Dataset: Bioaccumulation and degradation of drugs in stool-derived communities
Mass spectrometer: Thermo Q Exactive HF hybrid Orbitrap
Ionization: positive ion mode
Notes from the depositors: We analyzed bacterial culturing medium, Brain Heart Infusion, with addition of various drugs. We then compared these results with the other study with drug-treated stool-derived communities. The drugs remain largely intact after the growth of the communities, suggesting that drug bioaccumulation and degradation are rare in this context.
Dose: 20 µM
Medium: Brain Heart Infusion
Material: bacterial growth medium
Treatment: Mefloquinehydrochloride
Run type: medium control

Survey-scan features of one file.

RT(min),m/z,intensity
0.34,118.0653,3.3e6
0.34,336.8027,3.0e6
0.34,143.9592,2.5e6
0.34,364.7975,1.8e6
0.34,303.9041,1.5e6
0.34,405.8242,1.4e6
0.34,72.9376,1.2e6
0.34,128.9509,1.0e6
0.34,130.9665,7.0e5
0.34,89.0601,6.7e5
0.34,334.8075,6.5e5
0.34,212.0741,6.3e5
0.34,309.8952,5.6e5
0.34,210.0584,5.1e5
0.34,158.9723,4.8e5
0.34,114.9565,4.7e5
0.34,98.9618,4.4e5
0.34,141.9265,3.9e5
0.34,81.0175,3.4e5
0.34,118.9675,3.3e5
0.34,384.8087,3.3e5
0.35,326.9201,2.7e6
0.35,140.9958,2.4e6
0.35,142.9912,1.3e6
0.35,377.8294,6.5e5
0.35,355.8761,6.4e5
0.35,177.9797,6.2e5
0.35,107.5176,5.3e5
0.35,313.9288,4.4e5
0.35,125.9724,4.4e5
0.35,327.0082,4.2e5
0.35,304.9025,4.1e5
0.35,141.9536,3.8e5
0.35,96.9722,3.5e5
0.36,692.3452,2.1e6
0.36,141.9834,2.0e6
0.36,90.0553,1.9e6
0.36,125.0711,1.8e6
0.36,680.4803,1.8e6
0.36,166.0975,1.6e6
0.36,180.1595,1.5e6
0.36,708.5117,1.4e6
0.36,536.1655,1.2e6
0.36,663.4539,1.2e6
0.36,107.0705,1.1e6
0.36,129.9587,9.3e5
0.36,332.9110,9.1e5
0.36,116.1436,7.5e5
0.36,158.1540,5.9e5
0.36,341.9239,5.7e5
0.36,183.9845,4.8e5
0.36,628.5510,3.6e5
0.36,433.8192,7.7e5
0.36,201.9911,7.6e5
0.36,537.5356,4.2e5
0.36,65.4877,3.7e5
0.36,403.8291,3.7e5
0.37,72.0813,1.9e6
0.37,488.1941,1.4e6
0.37,110.5221,1.4e6
0.37,490.1917,8.7e5
0.37,400.8454,4.6e5
0.37,205.0172,3.4e5
0.38,605.3920,2.7e6
0.38,614.4638,2.3e6
0.38,358.2012,1.1e6
0.38,477.3650,9.4e5
0.38,96.3100,5.8e5
0.38,325.2010,4.2e5
0.38,338.3419,3.3e6
0.38,87.0445,2.4e6
0.38,205.1436,1.5e6
0.38,367.2305,1.1e6
0.38,207.1380,9.3e5
0.38,226.1802,8.8e5
0.38,602.4269,6.1e5
0.38,220.1697,6.0e5
0.38,202.1228,5.2e5
0.38,399.2236,4.9e5
0.38,585.4006,4.8e5
0.38,218.1540,3.2e5
0.39,559.1655,4.2e6
0.39,600.1921,3.7e6
0.39,454.2618,2.4e6
0.39,179.1543,2.2e6
0.39,213.1387,1.8e6
0.39,500.2673,1.6e6
0.39,217.1072,1.4e6
0.39,239.1278,1.0e6
0.39,380.3371,9.0e5
0.39,557.1702,7.0e5
0.39,163.0755,6.9e5
0.39,421.2513,5.9e5
0.39,393.2200,5.5e5
0.39,598.1970,4.6e5
0.39,304.2020,4.2e5
0.40,211.0867,4.4e6
0.40,172.9564,3.3e6
0.40,359.3156,2.4e6
0.40,592.3898,2.2e6
0.40,130.0500,1.9e6
0.40,248.1477,1.6e6
0.40,472.2360,1.5e6
0.40,381.2978,1.2e6
0.40,313.2737,9.4e5
0.40,178.1227,8.3e5
0.40,147.1128,8.1e5
0.40,175.1190,7.5e5
0.40,213.9830,7.3e5
0.40,165.1388,7.1e5
0.40,199.9753,6.9e5
0.40,424.3633,5.7e5
0.40,641.2697,5.0e5
0.40,341.3051,4.7e5
0.40,570.1656,4.2e5
0.40,131.9299,4.0e5
0.40,331.2844,4.1e6
0.40,531.1341,3.9e6
0.40,572.1608,3.5e6
0.40,234.1322,2.8e6
0.40,426.2303,2.3e6
0.40,348.3111,1.7e6
0.40,369.2460,1.4e6
0.40,135.0918,1.4e6
0.40,250.1647,1.3e6
0.40,174.9533,1.1e6
0.40,188.0005,1.0e6
0.40,151.1231,8.5e5
0.40,64.0163,8.2e5
0.40,376.3422,8.1e5
0.40,451.1454,6.5e5
0.41,345.2637,3.7e6
0.41,355.2845,3.7e6
0.41,367.2457,3.5e6
0.41,373.2950,3.1e6
0.41,395.2769,2.8e6
0.41,222.1853,2.7e6
0.41,207.0864,1.7e6
0.41,401.2404,1.7e6
0.41,224.1128,1.2e6
0.41,150.0914,9.0e5
0.41,262.0744,7.7e5
0.41,228.0075,4.9e5
0.42,228.1959,2.5e6
0.42,311.1854,2.4e6
0.42,73.0653,2.4e6
0.42,151.0755,2.2e6
0.42,119.0857,1.7e6
0.42,146.0601,1.3e6
0.42,133.0649,1.3e6
0.42,209.1649,1.2e6
0.42,164.1071,1.2e6
0.42,251.1854,1.1e6
0.42,226.0121,1.0e6
0.42,91.0546,7.1e5
0.42,117.0912,6.8e5
0.42,222.1125,5.4e5
0.42,92.0373,3.8e5
0.42,181.1336,3.7e6
0.42,111.0205,3.3e6
0.42,116.1436,3.2e6
0.42,138.0915,3.1e6
0.42,430.2009,3.0e6
0.42,231.0935,2.8e6
0.42,224.0117,2.5e6
0.42,181.9884,2.5e6
0.42,368.1269,2.4e6
0.42,179.1543,2.1e6
0.42,138.0550,2.1e6
0.42,356.2544,2.1e6
0.42,223.9884,2.1e6
0.42,422.3477,2.0e6
0.42,170.1176,1.9e6
0.42,184.1333,1.8e6
0.42,179.1180,1.8e6
0.42,195.1493,1.6e6
0.42,218.1177,1.6e6
0.42,166.1227,1.5e6
0.42,168.1020,1.5e6
0.42,130.1592,1.4e6
0.42,230.1177,1.4e6
0.42,182.1177,1.3e6
0.42,194.1177,1.3e6
0.42,267.1706,1.3e6
0.42,305.2187,1.3e6
0.42,140.0707,1.3e6
0.42,169.9774,1.2e6
0.42,219.1129,1.2e6
0.42,215.1179,1.1e6
0.42,219.1744,1.1e6
0.42,315.1914,1.1e6
0.42,112.0182,1.0e6
0.42,241.0972,1.0e6
0.42,350.1003,1.0e6
0.42,236.1282,1.0e6
0.42,418.2337,1.0e6
0.42,152.1070,9.3e5
0.42,174.0914,9.2e5
0.42,182.9759,8.7e5
0.42,208.0970,8.5e5
0.42,97.0651,8.3e5
0.42,242.1388,8.2e5
0.42,240.1230,7.5e5
0.42,243.1495,7.2e5
0.42,191.1179,7.2e5
0.42,201.1023,7.2e5
0.42,224.1282,7.0e5
0.42,450.3795,7.0e5
0.42,230.2479,6.7e5
0.42,148.0758,6.6e5
0.42,200.1073,6.6e5
0.42,186.1489,6.1e5
0.42,183.0294,6.0e5
0.42,237.1597,6.0e5
0.42,208.1334,5.9e5
0.42,187.0868,5.8e5
0.42,206.0812,5.6e5
0.42,203.1179,5.6e5
0.42,246.1126,5.6e5
0.42,183.1016,5.5e5
0.42,162.0915,5.2e5
0.42,194.0813,5.1e5
0.42,176.0706,5.0e5
0.42,252.1233,5.0e5
0.42,115.0756,4.9e5
0.42,101.0600,4.8e5
0.42,233.1284,4.6e5
0.42,204.1021,4.3e5
0.42,249.1235,4.2e5
0.42,137.9878,4.1e5
0.42,172.1333,4.0e5
0.42,185.9833,4.0e5
0.42,185.0922,4.0e5
0.42,257.1286,3.7e5
0.42,170.9852,3.2e5
0.43,231.1125,4.1e6
0.43,200.9958,4.0e6
0.43,227.1755,3.9e6
0.43,210.1126,3.4e6
0.43,213.1598,3.4e6
0.43,326.9203,3.1e6
0.43,135.1017,3.1e6
0.43,359.8189,2.6e6
0.43,393.1221,2.5e6
0.43,110.5221,2.5e6
0.43,207.1129,2.4e6
0.43,193.1337,2.2e6
0.43,178.0863,2.1e6
0.43,354.1114,2.1e6
0.43,433.8193,1.9e6
0.43,274.2742,1.8e6
0.43,453.3074,1.8e6
0.43,95.0607,1.6e6
0.43,253.1548,1.6e6
0.43,102.0553,1.6e6
0.43,120.0446,1.6e6
0.43,196.1334,1.6e6
0.43,261.1599,1.6e6
0.43,166.0975,1.6e6
0.43,285.8935,1.5e6
0.43,196.0969,1.5e6
0.43,256.1594,1.4e6
0.43,99.0141,1.3e6
0.43,301.2123,1.3e6
0.43,246.8623,1.3e6
0.43,209.1286,1.3e6
0.43,122.0717,1.3e6
0.43,311.0689,1.2e6
0.43,342.1813,1.2e6
0.43,120.0810,1.2e6
0.43,405.8248,1.2e6
0.43,327.9182,1.1e6
0.43,190.0862,1.1e6
0.43,183.1493,1.1e6
0.43,192.1020,1.0e6
0.43,65.0061,1.0e6
0.43,407.8249,9.9e5
0.43,354.2388,9.7e5
0.43,136.0758,9.7e5
0.43,384.2132,9.3e5
0.43,317.2076,9.2e5
0.43,247.1441,9.0e5
0.43,88.0761,8.5e5
0.43,505.7495,8.4e5
0.43,364.7977,8.4e5
0.43,83.0608,8.3e5
0.43,332.9111,8.0e5
0.43,223.1443,7.9e5
0.43,303.9042,7.6e5
0.43,271.2018,7.5e5
0.43,400.8453,7.4e5
0.43,173.0922,7.4e5
0.43,307.9000,6.8e5
0.43,122.0603,6.8e5
0.43,221.1286,6.6e5
0.43,379.1241,6.5e5
0.43,177.1023,6.4e5
0.43,237.1235,6.4e5
0.43,169.1337,6.2e5
0.43,252.1707,6.1e5
0.43,286.8921,6.0e5
0.43,253.1913,6.0e5
0.43,161.0710,6.0e5
0.43,357.8236,5.9e5
0.43,175.0867,5.9e5
0.43,109.5218,5.9e5
0.43,141.0660,5.8e5
0.43,361.0848,5.3e5
0.43,283.1652,5.3e5
0.43,205.0973,5.2e5
0.43,235.1077,5.1e5
0.43,291.8849,4.7e5
0.43,218.1024,4.7e5
0.43,181.9932,4.4e5
0.43,124.0395,4.2e5
0.43,236.1394,4.1e5
0.44,183.1129,3.9e6
0.44,386.0801,2.8e6
0.44,164.0706,2.6e6
0.44,158.0813,1.8e6
0.44,61.2815,9.3e5
0.44,379.1066,8.7e5
0.44,532.0104,6.8e5
0.44,246.1256,6.2e5
0.44,107.0330,4.8e5
0.44,324.0641,4.7e5
0.44,125.0711,4.4e6
0.44,146.0812,8.5e5
0.44,311.1966,8.0e5
0.44,186.1126,7.9e5
0.44,170.0812,7.1e5
0.44,427.1064,6.1e5
0.44,169.0610,5.7e5
0.44,267.1106,5.1e5
0.44,384.0642,4.7e5
0.44,326.0472,4.3e5
0.45,329.0255,4.5e6
0.45,370.0521,2.2e6
0.45,151.0867,1.7e6
0.45,192.1132,9.4e5
0.45,160.0758,8.0e5
0.45,107.0528,7.9e5
0.45,215.1391,6.6e5
0.45,306.1214,6.5e5
0.45,126.0551,5.3e5
0.45,327.0302,4.1e5
0.45,515.9827,4.0e5
0.45,280.1270,3.9e5
0.45,122.0966,3.9e6
0.45,188.0931,2.5e6
0.45,220.1445,2.4e6
0.45,108.0811,1.8e6
0.45,124.0759,1.8e6
0.45,133.0761,1.7e6
0.45,188.0741,1.4e6
0.45,300.1708,8.0e5
0.45,268.0509,5.6e5
0.45,334.1552,4.0e5
0.46,385.9258,2.0e6
0.46,61.0402,1.2e6
0.46,140.1071,8.2e5
0.46,286.1550,7.1e5
0.46,104.0709,5.6e5
0.46,427.0626,5.2e5
0.46,358.1763,5.1e5
0.46,318.8869,5.0e5
0.46,338.3418,4.2e5
0.46,212.1006,4.1e5
0.46,410.1713,3.9e5
0.47,162.0663,4.6e6
0.47,90.0553,2.6e6
0.47,128.0708,2.5e6
0.47,233.1034,1.6e6
0.47,130.0864,1.1e6
0.47,201.9910,8.0e5
0.47,190.1186,5.8e5
0.47,120.0657,5.7e5
0.47,147.1129,5.2e5
0.47,336.0846,4.8e5
0.47,64.0163,4.2e5
0.47,360.0233,3.8e5
0.47,106.0502,3.5e5
0.47,281.0220,3.1e6
0.47,255.0765,2.7e6
0.47,239.9954,2.5e6
0.47,326.0799,1.8e6
0.47,201.1235,6.6e5
0.47,74.0605,4.7e5
0.47,147.0917,4.5e5
0.47,379.9628,4.1e5
0.47,367.1065,4.0e5
0.47,167.0897,3.4e5
0.48,194.1289,1.4e6
0.48,228.1231,8.7e5
0.48,147.9838,4.1e5
0.48,105.9542,4.0e5
0.48,158.1540,3.9e5
0.48,127.0503,3.5e5
0.49,114.0551,1.2e6
0.49,354.2388,1.2e6
